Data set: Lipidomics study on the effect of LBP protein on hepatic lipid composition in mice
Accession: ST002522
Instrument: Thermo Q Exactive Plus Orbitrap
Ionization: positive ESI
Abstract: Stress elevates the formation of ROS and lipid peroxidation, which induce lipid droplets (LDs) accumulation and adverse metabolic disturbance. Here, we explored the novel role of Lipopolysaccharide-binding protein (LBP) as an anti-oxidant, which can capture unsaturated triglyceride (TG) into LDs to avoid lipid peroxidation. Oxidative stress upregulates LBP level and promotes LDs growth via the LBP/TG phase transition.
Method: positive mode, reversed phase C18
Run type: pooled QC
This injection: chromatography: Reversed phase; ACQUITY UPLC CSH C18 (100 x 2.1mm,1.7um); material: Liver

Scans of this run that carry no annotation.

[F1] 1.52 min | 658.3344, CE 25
strong (>30%): 385.272
medium (5-30%): 93.070 122.060 158.081 176.091 220.036
weak (<5%): 79.055 81.070 91.054 95.086 105.070 107.085 117.070 119.086 121.101 131.085 133.101 145.101 159.117 238.047 274.067 531.246 586.290 590.324 604.302

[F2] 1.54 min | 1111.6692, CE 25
strong (>30%): 184.073
medium (5-30%): 544.338 568.338
weak (<5%): 86.097 104.107

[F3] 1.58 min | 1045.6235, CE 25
strong (>30%): 184.073
medium (5-30%): 520.339
weak (<5%): 86.097 502.328 544.339

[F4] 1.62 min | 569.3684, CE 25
strong (>30%): 184.073
medium (5-30%): 104.107 185.076
weak (<5%): 86.097 105.111 551.332

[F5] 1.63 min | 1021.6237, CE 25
strong (>30%): 184.073
medium (5-30%): 520.339
weak (<5%): 86.097 104.107 502.328 544.339

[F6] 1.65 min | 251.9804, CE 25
strong (>30%): 228.965
medium (5-30%): 116.053 148.025 251.980
weak (<5%): 177.974 210.954

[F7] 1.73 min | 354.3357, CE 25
strong (>30%): 354.335
weak (<5%): 81.070 88.076 95.086 106.087 301.234 336.325

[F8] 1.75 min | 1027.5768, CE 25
strong (>30%): 361.273 385.273
medium (5-30%): 104.107 184.073 502.290 526.291
weak (<5%): 91.055 93.070 95.086 119.085 131.085 133.101 203.179 269.226 508.279 508.355 520.339

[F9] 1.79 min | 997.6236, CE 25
strong (>30%): 184.073 520.339
medium (5-30%): 104.107 502.329
weak (<5%): 86.097 496.338

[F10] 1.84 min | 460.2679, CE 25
strong (>30%): 119.086
medium (5-30%): 135.080 281.137 415.210
weak (<5%): 129.055 146.981 147.064 314.276

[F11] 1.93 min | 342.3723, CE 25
strong (>30%): 342.372
weak (<5%): 85.029 301.225

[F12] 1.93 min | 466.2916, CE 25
strong (>30%): 325.273
medium (5-30%): 91.055 294.279 299.154
weak (<5%): 104.107 155.009 166.068 184.073 216.063 226.970 251.237 269.110 405.240 448.284

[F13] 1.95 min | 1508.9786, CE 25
strong (>30%): 104.107 459.247 518.321 1013.653
medium (5-30%): 86.097
weak (<5%): 510.355 519.325

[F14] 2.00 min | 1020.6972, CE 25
strong (>30%): 104.107 184.073
medium (5-30%): 105.111 185.076 186.077 496.339 497.342 498.345 499.348 522.354 523.358 524.360 525.363 1020.694
weak (<5%): 86.097 478.328 479.331 480.335

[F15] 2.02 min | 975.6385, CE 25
strong (>30%): 104.107 184.073 522.354
medium (5-30%): 496.339 504.344
weak (<5%): 86.097 478.329

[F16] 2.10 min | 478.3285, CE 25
strong (>30%): 478.328
medium (5-30%): 86.097 337.273 419.255
weak (<5%): 81.070 95.086 109.101 125.000 163.015 181.026 184.073 239.237 283.263 435.238

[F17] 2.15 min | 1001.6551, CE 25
strong (>30%): 104.107 184.073 522.354
medium (5-30%): 480.344 504.343
weak (<5%): 86.097 548.371

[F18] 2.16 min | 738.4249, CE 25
strong (>30%): 102.128

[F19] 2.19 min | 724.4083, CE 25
strong (>30%): 88.112
weak (<5%): 184.073

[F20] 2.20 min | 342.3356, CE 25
strong (>30%): 283.262 342.335
weak (<5%): 286.309

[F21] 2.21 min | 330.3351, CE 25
strong (>30%): 330.335
weak (<5%): 82.581 106.086 312.324

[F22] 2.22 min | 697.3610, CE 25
strong (>30%): 184.073 581.240 637.295
medium (5-30%): 215.001 346.260 680.647

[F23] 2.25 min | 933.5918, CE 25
strong (>30%): 313.273 339.288 454.292 480.306
medium (5-30%): 155.010 216.063 308.293 393.239 419.255 436.281 462.297
weak (<5%): 184.073 198.052 265.252 282.279 301.236

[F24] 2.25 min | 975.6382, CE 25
strong (>30%): 104.107 184.073 496.339
medium (5-30%): 478.328 480.344 522.354
weak (<5%): 86.097 504.343

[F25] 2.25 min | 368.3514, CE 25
strong (>30%): 309.278 368.351

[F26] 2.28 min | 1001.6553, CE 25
strong (>30%): 104.107 184.073 522.354
medium (5-30%): 480.345 496.339 504.343
weak (<5%): 86.097 506.359 548.371

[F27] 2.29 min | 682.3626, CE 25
strong (>30%): 581.241 637.304
medium (5-30%): 499.336 525.178 623.328 682.366
weak (<5%): 184.073 301.233 337.022 393.086 581.349 637.183

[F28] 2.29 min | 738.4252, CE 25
strong (>30%): 102.128

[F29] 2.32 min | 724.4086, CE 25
strong (>30%): 88.112
medium (5-30%): 184.073

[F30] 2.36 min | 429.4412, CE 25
strong (>30%): 172.115 200.200 228.231 256.263 429.442
medium (5-30%): 116.053 137.046 227.052 301.213 301.249 338.341
weak (<5%): 152.174 373.151

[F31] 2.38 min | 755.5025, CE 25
strong (>30%): 755.501
medium (5-30%): 104.107 184.073
weak (<5%): 83.943 145.022 166.991 188.865 197.235 301.210 507.358 538.754

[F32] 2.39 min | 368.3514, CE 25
strong (>30%): 309.278 368.350
weak (<5%): 275.081 293.092

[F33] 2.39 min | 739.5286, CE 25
strong (>30%): 739.528
medium (5-30%): 102.128
weak (<5%): 103.131 184.074 184.873 184.894 403.262 459.288 477.299

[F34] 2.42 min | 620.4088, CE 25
strong (>30%): 185.098 576.418
medium (5-30%): 620.408
weak (<5%): 135.080 184.073 186.106 229.087

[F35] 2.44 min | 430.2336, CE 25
strong (>30%): 226.146
medium (5-30%): 116.053 172.115
weak (<5%): 211.123

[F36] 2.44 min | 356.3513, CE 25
strong (>30%): 356.351
medium (5-30%): 297.278
weak (<5%): 89.084 89.091 106.086 301.236 338.340

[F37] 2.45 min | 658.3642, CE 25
strong (>30%): 208.030 571.296 658.365
medium (5-30%): 89.060 133.085 184.073 207.970 267.043 475.342 555.300 599.298
weak (<5%): 142.817 177.111 179.975 180.982 223.053 299.060 313.273 385.272 430.283 459.281 584.340

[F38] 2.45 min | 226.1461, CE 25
strong (>30%): 211.122 226.146
weak (<5%): 183.092

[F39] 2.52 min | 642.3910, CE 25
strong (>30%): 192.056 555.321 642.390
medium (5-30%): 159.078 191.996 251.069 299.082 414.310 539.327 583.315
weak (<5%): 148.006 164.001 165.009 207.080 283.087 413.301 568.353

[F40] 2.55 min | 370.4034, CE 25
strong (>30%): 370.404
weak (<5%): 102.128 301.233 311.285
